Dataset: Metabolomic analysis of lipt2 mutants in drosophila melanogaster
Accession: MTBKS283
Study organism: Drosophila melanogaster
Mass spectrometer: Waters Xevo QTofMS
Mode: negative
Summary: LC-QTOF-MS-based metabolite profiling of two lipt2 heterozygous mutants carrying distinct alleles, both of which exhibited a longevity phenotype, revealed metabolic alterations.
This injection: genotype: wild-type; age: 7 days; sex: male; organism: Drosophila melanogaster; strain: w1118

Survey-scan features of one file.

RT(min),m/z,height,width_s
10.15,784.152,3.5e1,3
10.22,142.018,2.1e1,4
10.25,202.986,4.1e1,8
10.30,119.033,4.1e1,11
10.34,209.080,3.7e1,6
10.40,202.989,4.2e1,33
10.41,230.141,2.1e1,4
10.47,142.971,3.0e1,9
10.54,186.114,2.3e1,5
10.55,142.975,2.8e1,52
10.59,119.033,3.5e1,8
10.59,171.099,1.8e1,6
10.72,766.109,4.2e1,5
10.73,535.074,4.6e1,4
10.81,142.019,2.1e1,14
10.94,217.003,9.6e1,48
10.96,112.985,4.6e1,119
11.00,212.979,5.7e1,7
11.01,168.989,8.8e1,6
11.06,156.990,8.1e1,80
11.08,142.973,2.6e1,8
11.18,397.307,2.2e1,3
11.22,239.068,2.9e1,4
11.24,808.119,3.8e1,4
11.25,202.986,2.6e1,10
11.32,887.406,5.5e1,4
11.34,119.035,5.0e1,139
11.37,159.101,2.4e2,4
11.39,142.975,2.5e1,22
11.43,202.990,2.2e1,6
11.51,202.988,2.4e1,19
11.53,201.114,4.3e1,4
11.59,229.143,3.1e1,5
11.74,142.977,2.8e1,10
11.76,217.004,5.6e1,15
11.84,822.140,2.2e1,5
11.85,274.165,2.3e1,6
11.86,156.104,2.6e1,4
11.94,142.973,3.2e1,11
12.02,217.002,4.7e1,11
12.11,217.002,4.7e1,11
12.16,272.188,1.8e1,5
12.27,391.122,3.4e1,6
12.28,415.160,1.1e2,4
12.29,401.146,1.1e2,5
12.30,402.154,2.2e1,5
12.32,142.974,3.0e1,15
12.36,156.990,9.1e1,177
12.41,217.002,3.0e1,4
12.43,142.021,2.4e1,53
12.48,217.008,2.7e1,6
12.54,129.092,2.0e1,6
12.63,217.004,2.5e1,9
12.63,142.024,2.0e1,5
12.70,73.030,5.3e1,4
12.71,217.008,2.4e1,6
12.78,200.127,4.4e1,3
12.81,435.104,9.1e1,4
12.83,142.975,3.2e1,33
12.88,119.034,4.9e1,70
12.88,128.957,1.8e1,11
12.98,142.022,2.1e1,8
12.99,383.164,3.1e1,4
12.99,475.209,2.3e1,6
13.02,185.118,7.8e1,4
13.03,217.003,2.1e1,8
13.11,142.974,2.9e1,11
13.13,267.100,9.1e1,3
13.14,96.968,1.9e1,8
13.24,182.989,2.1e1,27
13.33,272.188,1.8e1,7
13.34,143.106,7.0e1,6
13.35,313.218,1.8e1,6
13.42,142.973,2.8e1,9
13.42,182.985,2.2e1,11
13.61,142.975,3.4e1,29
13.62,209.084,1.5e2,4
13.66,142.021,2.6e1,46
13.74,187.133,1.3e3,4
13.74,143.107,9.9e1,5
13.82,193.086,1.4e3,4
13.83,142.017,3.5e1,10
13.87,211.131,2.9e1,6
13.90,239.061,1.6e2,5
13.91,223.029,3.8e1,4
13.91,387.195,3.2e1,6
13.91,142.972,2.2e1,13
13.93,387.190,3.8e1,4
13.93,293.121,2.1e1,4
13.94,383.292,3.3e2,5
13.94,373.263,2.7e2,5
13.94,119.034,4.8e1,52
13.94,228.157,1.9e1,7
13.95,397.307,3.3e2,4
13.97,329.232,6.1e1,6
13.97,182.989,3.8e1,19
13.98,300.182,5.2e1,3
14.00,130.945,2.2e1,6
14.03,276.159,3.5e1,3
14.03,254.177,3.3e1,5
14.03,318.978,2.7e1,5
14.04,182.987,3.8e1,28
14.05,142.975,2.3e1,8
14.07,398.319,1.9e1,7
14.10,361.203,1.8e1,6
14.11,213.148,4.3e2,4
14.12,157.121,2.2e2,5
14.12,329.230,6.9e1,5
14.12,100.933,3.4e1,10
14.14,157.123,2.1e2,5
14.14,334.215,6.0e1,3
14.15,326.200,8.5e1,4
14.16,241.179,1.7e1,6
14.17,412.964,5.6e1,4
14.17,565.074,4.1e1,6
14.17,100.936,3.5e1,6
14.17,480.312,2.8e1,6
14.18,473.219,1.2e3,3
14.18,459.202,4.3e2,3
14.18,450.170,4.9e1,4
14.19,449.159,1.4e2,7
14.19,371.244,1.4e2,4
14.19,277.146,1.3e2,3
14.22,130.945,5.3e1,7
14.23,365.166,8.2e1,3
14.23,282.208,6.6e1,5
14.24,215.165,4.8e1,3
14.25,328.211,3.7e3,4
14.25,657.434,3.8e2,2
14.25,410.212,6.4e1,3
14.25,428.140,4.2e1,4
14.26,418.973,9.1e1,4
14.28,336.230,1.6e2,3
14.28,421.158,6.7e1,4
14.29,171.139,2.2e2,6
14.29,183.140,4.8e1,6
14.30,361.203,1.8e2,2
14.30,249.149,1.7e2,2
14.30,313.079,1.0e2,4
14.31,299.234,6.1e1,3
14.33,354.228,1.3e3,3
14.33,335.213,6.3e1,7
14.33,512.960,2.0e1,3
14.35,269.213,4.9e1,8
14.35,89.023,2.2e1,27
14.35,465.305,1.7e1,3
14.37,362.244,1.2e2,4
14.37,119.034,4.9e1,55
14.38,315.256,1.9e2,4
14.40,265.149,2.5e2,3
14.40,185.156,5.8e1,6
14.40,197.154,4.8e1,5
14.40,142.021,2.9e1,20
14.40,383.301,2.4e1,6
14.40,248.974,2.1e1,10
14.43,356.244,3.2e3,3
14.43,357.252,8.8e2,3
14.43,713.501,2.5e2,3
14.43,295.228,9.8e1,4
14.43,456.172,8.9e1,3
14.43,221.155,4.5e1,3
14.44,342.229,6.0e2,3
14.44,467.306,2.1e1,3
14.45,297.243,1.5e3,4
14.45,335.219,4.9e1,4
14.45,334.224,2.8e1,3
14.46,382.261,6.7e2,4
14.46,407.259,1.5e2,4
14.46,309.178,7.8e1,3
14.46,250.145,7.2e1,4
14.46,165.042,2.9e1,3
14.47,311.168,9.2e1,6
14.49,569.272,1.8e2,4
14.50,373.265,1.7e1,5
14.51,199.169,2.9e3,3
14.51,408.276,1.0e3,3
14.51,205.159,3.3e2,3
14.51,128.948,2.7e1,5
14.52,595.289,2.3e2,3
14.53,293.179,9.5e1,4
14.54,325.186,1.5e2,4
14.56,449.304,5.0e2,3
14.56,384.276,4.1e2,3
14.56,459.331,3.9e2,3
14.56,225.184,1.9e2,3
14.56,451.303,1.7e2,4
14.56,474.351,1.0e2,3
14.58,410.292,4.9e2,4
14.58,305.216,9.6e1,4
14.58,213.185,6.3e1,6
14.58,271.227,5.9e1,3
14.59,264.159,3.7e1,4
14.59,571.288,3.4e1,2
14.60,597.304,1.4e2,6
14.61,522.284,3.2e1,3
14.61,381.232,2.8e1,3
14.61,142.022,2.2e1,3
14.63,239.202,3.1e1,6
14.63,319.231,2.6e1,4
14.64,564.337,2.2e1,6
14.65,227.202,1.4e3,3
14.66,277.217,3.2e2,4
14.66,476.283,1.5e2,4
14.66,412.308,5.4e1,4
14.67,439.355,3.8e1,3
14.68,253.217,1.1e3,4
14.68,307.228,4.7e2,3
14.71,241.217,1.9e2,4
14.71,131.943,6.5e1,13
14.72,279.232,4.7e3,3
14.72,452.279,3.8e2,4
14.72,325.239,6.9e1,4
14.72,413.294,6.8e1,4
14.72,554.355,2.3e1,4
14.73,339.232,1.2e2,5
14.73,560.485,3.4e1,4
14.74,478.294,2.1e2,4
14.74,267.237,4.5e1,4
14.74,611.344,2.5e1,3
14.75,369.263,2.8e1,7
14.77,511.472,5.9e2,3
14.77,323.222,1.1e2,5
14.77,337.232,7.6e1,4
14.77,587.509,5.1e1,4
14.78,255.232,9.9e3,3
14.78,537.489,2.0e2,2
14.78,102.932,5.2e1,4
14.78,337.240,4.7e1,6
14.78,302.243,3.6e1,4
14.79,281.248,3.2e3,4
14.79,327.258,6.3e1,3
14.79,367.246,1.9e1,8
14.80,391.284,8.7e1,9
14.80,405.301,2.2e1,8
14.82,269.248,3.1e2,4
14.85,377.272,6.0e1,12
14.85,653.393,5.4e1,3
14.86,679.409,2.6e1,3
14.87,568.541,3.3e2,3
14.87,201.857,1.9e1,6
14.88,283.263,1.1e4,4
14.88,100.933,1.2e3,5
14.88,329.272,2.7e2,4
14.88,743.601,1.9e2,3
14.88,351.252,1.2e2,6
14.88,495.304,8.4e1,6
14.88,98.939,6.5e1,14
14.88,200.861,4.8e1,8
14.88,616.543,3.5e1,3
14.88,161.912,2.1e1,3
14.89,285.277,1.6e2,6
14.89,761.503,3.4e1,4
14.92,801.539,6.5e2,3
14.92,787.523,4.7e2,3
14.92,519.350,9.3e1,3
14.92,777.495,8.1e1,3
14.92,591.281,7.0e1,6
14.92,199.172,4.7e1,8
14.92,592.276,2.9e1,8
14.93,459.328,4.7e2,4
14.94,778.471,2.5e2,5
14.94,128.946,4.7e1,6
14.96,256.235,4.2e1,7
14.99,855.509,1.1e2,3
15.00,780.485,2.9e2,3
15.00,805.509,2.9e2,6
15.00,311.296,2.5e2,3
15.00,767.509,3.8e1,6
15.01,804.561,2.4e2,3
15.01,790.549,1.8e2,3
15.01,875.487,1.4e2,3
15.01,779.508,1.0e2,2
15.02,831.508,2.0e2,4
15.02,717.477,1.2e2,3
15.02,815.557,4.0e1,4
15.03,505.348,1.8e1,4
15.06,857.521,2.5e2,4
15.06,134.894,5.3e1,11
15.06,843.415,3.4e1,5
15.07,769.505,2.7e2,4
15.07,782.496,2.2e2,4
15.07,199.170,5.0e1,4
15.08,782.500,1.4e2,5
15.08,522.323,3.4e1,6
15.09,591.280,3.4e2,3
15.09,807.508,1.7e2,3
15.10,833.525,2.9e2,4
15.10,719.489,1.5e2,3
15.10,228.872,2.5e1,8
15.10,479.350,2.0e1,4
15.13,758.500,1.4e2,4
15.13,760.511,2.0e1,4
15.14,230.869,2.3e2,12
15.14,845.432,1.1e2,3
15.14,201.858,6.2e1,9
15.14,339.329,5.7e1,4
15.15,200.858,2.5e2,12
15.15,161.913,8.7e1,11
15.16,745.504,6.3e2,4
15.16,522.326,1.2e2,4
15.17,130.943,1.4e3,5
15.17,771.521,1.1e3,3
15.17,495.306,3.3e2,2
15.17,859.538,3.3e2,4
15.17,784.514,2.8e2,2
15.17,491.353,1.9e2,3
15.17,279.233,9.0e1,7
15.17,256.240,5.2e1,7
15.17,449.306,2.8e1,4
15.17,339.222,1.7e1,5
15.19,100.933,1.8e3,4
15.19,459.327,3.7e2,3
15.19,199.168,1.4e2,3
15.19,98.939,9.5e1,4
15.19,699.482,9.5e1,3
15.19,479.356,9.0e1,4
15.19,89.023,6.9e1,7
15.19,735.460,6.3e1,2
15.19,256.235,4.9e1,12
15.19,519.360,2.7e1,4
15.19,115.919,2.3e1,5
15.20,494.372,1.4e2,6
15.20,128.948,9.4e1,8
15.20,466.375,5.4e1,4
15.21,831.438,1.9e1,6
15.23,541.411,4.3e1,5
15.24,747.517,5.4e1,4
15.24,760.520,4.9e1,5
15.26,734.478,2.6e1,4
15.28,786.534,1.9e2,4
15.28,479.364,5.5e1,4
15.28,862.558,2.0e1,4
15.29,119.032,2.5e1,5
15.30,772.523,1.8e1,4
15.33,710.490,6.0e1,5
15.33,631.486,2.6e1,4
15.33,128.001,1.7e1,12
15.34,279.235,6.2e1,9
15.34,199.170,4.5e1,24
15.34,812.540,2.8e1,3
15.34,711.482,2.1e1,4
15.34,505.336,2.1e1,10
15.35,507.350,7.8e1,4
15.35,699.494,2.6e1,7
15.35,491.365,2.2e1,5
15.37,762.538,1.1e2,5
15.37,660.460,9.5e1,4
15.37,748.517,9.5e1,4
15.37,493.373,2.0e1,8
15.38,736.497,9.5e1,6
15.38,393.376,2.3e1,4
15.38,544.437,1.9e1,4
15.40,529.417,5.0e1,3
15.40,754.468,1.6e1,3
15.41,686.479,3.4e2,4
15.41,774.531,2.3e2,5
15.41,842.526,2.2e1,4
15.43,788.547,2.5e2,4
15.46,780.479,2.6e1,3
15.48,712.495,5.2e2,4
15.48,814.566,2.1e2,4
15.48,800.545,1.9e2,4
15.50,142.020,2.4e1,31
15.55,738.511,6.8e2,3
15.55,840.582,1.8e2,5
15.55,826.565,1.8e2,4
15.56,806.495,3.1e1,6
15.57,281.248,2.1e1,9
15.59,523.440,2.7e2,4
15.59,100.934,2.5e2,4
15.59,130.943,1.9e2,4
15.59,98.940,2.2e1,4
15.59,248.962,1.9e1,11
15.63,688.494,3.0e2,4
15.63,776.548,1.4e2,6
15.63,778.555,1.9e1,4
15.63,756.496,1.7e1,6
15.64,790.563,1.6e2,4
15.65,256.239,2.1e1,6
15.66,571.456,4.6e1,4
15.66,683.501,1.7e1,7
15.69,714.510,3.8e2,6
15.70,816.584,2.1e2,3
15.70,802.565,1.7e2,6
15.70,583.460,5.3e1,4
15.70,597.472,2.8e1,4
15.72,279.231,2.5e1,8
15.74,740.526,5.4e2,4
15.76,828.579,9.5e1,5
15.76,842.600,8.6e1,5
15.76,609.466,2.9e1,4
15.77,808.516,3.1e1,6
15.79,128.011,2.0e1,5
15.83,199.172,4.3e1,15
15.83,459.332,3.2e1,11
15.83,256.239,2.8e1,6
15.84,669.526,2.6e1,7
15.85,698.527,3.6e1,6
15.85,667.478,2.0e1,5
15.86,281.251,4.5e1,11
